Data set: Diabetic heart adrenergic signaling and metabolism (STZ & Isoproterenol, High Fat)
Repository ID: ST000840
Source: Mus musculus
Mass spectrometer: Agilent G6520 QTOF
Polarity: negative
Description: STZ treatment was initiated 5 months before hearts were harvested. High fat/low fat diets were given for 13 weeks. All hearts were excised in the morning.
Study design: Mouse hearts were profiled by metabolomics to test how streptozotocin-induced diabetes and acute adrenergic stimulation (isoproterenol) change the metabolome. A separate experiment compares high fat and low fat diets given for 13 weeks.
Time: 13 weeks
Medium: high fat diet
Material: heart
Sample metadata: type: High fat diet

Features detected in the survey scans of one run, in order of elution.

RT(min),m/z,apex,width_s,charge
9.50,196.065,1.3e3,10,-
9.50,373.989,1.0e3,16,-
9.50,563.091,1.0e3,12,-
9.50,583.078,9.5e2,15,-
9.50,655.032,8.7e2,13,-
9.50,572.292,8.1e2,7,-
9.51,540.042,2.0e3,21,-
9.51,172.059,1.2e3,13,-
9.51,271.996,1.1e3,8,-
9.51,289.042,1.0e3,7,-
9.51,465.927,9.9e2,22,-
9.51,1055.588,8.6e2,19,-
9.53,312.995,2.6e3,19,-
9.53,415.029,2.4e3,17,-
9.53,397.064,2.1e3,15,-
9.53,656.564,1.8e3,85,-
9.53,451.004,1.6e3,16,-
9.53,453.002,1.3e3,18,-
9.53,488.977,1.2e3,20,-
9.53,248.969,1.1e3,43,-
9.53,658.563,9.2e2,52,1
9.53,790.512,8.7e2,11,-
9.55,103.038,3.8e3,19,-
9.55,264.991,2.8e3,18,-
9.55,371.993,2.1e3,29,-
9.55,429.116,1.9e3,31,-
9.55,266.988,1.4e3,14,-
9.55,520.995,1.2e3,12,-
9.55,284.954,1.1e3,20,-
9.55,598.000,9.4e2,17,-
9.55,472.982,8.9e2,9,-
9.55,322.947,8.8e2,16,-
9.56,455.019,1.4e3,11,-
9.56,411.979,1.4e3,13,-
9.56,463.035,1.2e3,15,-
9.56,271.091,8.4e2,11,-
9.58,282.956,1.6e3,18,-
9.58,429.951,1.2e3,17,-
9.58,332.958,1.1e3,21,-
9.58,446.878,9.6e2,6,-
9.58,289.048,9.6e2,17,-
9.60,405.144,2.3e3,40,1
9.60,388.917,1.6e3,22,-
9.60,436.922,1.1e3,6,-
9.60,386.919,9.1e2,14,-
9.60,417.026,8.7e2,16,-
9.61,570.271,2.6e3,19,1
9.61,327.227,1.2e3,37,-
9.61,390.914,1.1e3,8,-
9.61,469.937,9.3e2,29,-
9.61,828.975,8.3e2,47,-
9.63,284.261,8.5e2,13,-
9.65,330.961,3.7e3,21,-
9.65,370.952,1.6e3,19,-
9.65,303.227,1.3e3,102,-
9.66,965.986,1.8e3,79,-
9.66,540.133,1.1e3,12,-
9.66,463.043,1.0e3,10,-
9.66,390.919,8.8e2,14,-
9.68,287.926,2.5e3,27,-
9.68,269.961,1.6e3,24,-
9.68,378.965,1.5e3,19,-
9.68,591.245,1.4e3,18,-
9.68,248.890,1.4e3,6,-
9.68,228.061,9.5e2,13,-
9.70,272.083,1.4e3,20,-
9.70,156.952,1.4e3,25,-
9.70,983.986,1.3e3,8,-
9.70,383.112,1.2e3,33,-
9.70,253.212,1.0e3,85,-
9.70,400.866,9.5e2,7,-
9.71,229.967,1.2e3,27,-
9.71,138.053,1.1e3,16,-
9.71,612.222,9.5e2,15,-
9.71,222.926,9.0e2,11,-
9.71,428.910,8.7e2,24,-
9.73,648.197,1.2e3,14,-
9.73,628.180,9.8e2,12,-
9.73,385.874,9.4e2,21,-
9.73,331.260,8.4e2,48,-
9.74,590.240,3.8e3,18,-
9.74,204.059,1.5e3,17,-
9.74,896.578,8.3e2,37,-
9.76,294.899,2.8e3,25,-
9.76,393.887,1.6e3,14,-
9.76,352.857,1.6e3,27,-
9.76,465.110,1.4e3,27,-
9.76,334.891,1.3e3,12,-
9.76,436.922,1.2e3,12,-
9.76,400.863,1.1e3,28,-
9.76,481.227,9.5e2,17,-
9.76,98.951,8.3e2,35,-
9.78,967.533,3.7e3,44,1
9.78,429.121,2.6e3,20,1
9.78,286.886,2.3e3,27,-
9.78,248.891,1.7e3,25,-
9.78,908.521,1.7e3,37,-
9.78,465.115,1.6e3,27,-
9.78,200.884,1.3e3,10,-
9.78,621.293,1.0e3,33,-
